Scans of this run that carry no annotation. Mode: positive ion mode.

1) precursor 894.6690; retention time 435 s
++++ [over 60%] at m/z 836.6166, 858.5980.
++ [5 to 25%] at m/z 184.0729, 675.5308, 799.5212, 800.6123, 894.6693.
+ [up to 5%] at m/z 653.5499.

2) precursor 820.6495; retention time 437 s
++++ [over 60%] at m/z 184.0724, 762.5989.
+++ [25 to 60%] at m/z 653.5479, 794.5961.
++ [5 to 25%] at m/z 679.5657.
+ [up to 5%] at m/z 817.9896.

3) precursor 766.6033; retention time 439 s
++++ [over 60%] at m/z 766.6101.
+++ [25 to 60%] at m/z 579.5325.
++ [5 to 25%] at m/z 184.0722.
+ [up to 5%] at m/z 185.0752, 186.0766, 253.2509, 296.2937, 327.2887, 580.5351, 625.5485.

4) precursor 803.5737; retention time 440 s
++++ [over 60%] at m/z 184.0726, 786.5969.
++ [5 to 25%] at m/z 185.0755, 186.0771, 579.5330.
+ [up to 5%] at m/z 124.9986, 784.5813, 801.0555.

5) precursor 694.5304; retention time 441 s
++++ [over 60%] at m/z 579.5341.
+++ [25 to 60%] at m/z 515.4108.
++ [5 to 25%] at m/z 143.0150, 329.2147, 532.4382, 694.5345.
+ [up to 5%] at m/z 347.2275.

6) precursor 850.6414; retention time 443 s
++++ [over 60%] at m/z 850.6318.
+++ [25 to 60%] at m/z 184.0727, 796.6212.
+ [up to 5%] at m/z 655.5655, 763.6042, 847.9017.

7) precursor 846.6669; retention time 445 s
++++ [over 60%] at m/z 788.6169.
+++ [25 to 60%] at m/z 838.6317.
++ [5 to 25%] at m/z 184.0728, 846.6640.

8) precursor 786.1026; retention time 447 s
++++ [over 60%] at m/z 184.0731.
++ [5 to 25%] at m/z 613.5550.
+ [up to 5%] at m/z 185.0752, 754.5690, 784.0917.

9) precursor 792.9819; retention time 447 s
++++ [over 60%] at m/z 184.0727, 786.6002.
++ [5 to 25%] at m/z 185.0753, 186.0763, 785.6534.
+ [up to 5%] at m/z 125.0002, 187.0798, 651.5662, 790.0955.

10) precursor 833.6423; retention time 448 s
++++ [over 60%] at m/z 833.6482.
+++ [25 to 60%] at m/z 792.6274.
++ [5 to 25%] at m/z 184.0726, 650.5831, 774.5776.
+ [up to 5%] at m/z 185.0758, 650.5233, 774.5095, 788.6143, 793.6326.

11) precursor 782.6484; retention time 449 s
++++ [over 60%] at m/z 764.6414.
+++ [25 to 60%] at m/z 184.0732, 602.5880.
++ [5 to 25%] at m/z 264.2686, 584.5759, 605.5493, 615.5677, 641.5769, 738.6221, 756.5796.

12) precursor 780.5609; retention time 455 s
++++ [over 60%] at m/z 639.5700.
+++ [25 to 60%] at m/z 184.0726, 773.6502.
++ [5 to 25%] at m/z 387.2891, 388.2922, 389.2961, 721.4796.
+ [up to 5%] at m/z 392.2910, 393.2959, 597.4832.

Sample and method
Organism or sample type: Mus musculus
This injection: treatment: maternal control diet, no BPA; time: 10 months; material: plasma
Study: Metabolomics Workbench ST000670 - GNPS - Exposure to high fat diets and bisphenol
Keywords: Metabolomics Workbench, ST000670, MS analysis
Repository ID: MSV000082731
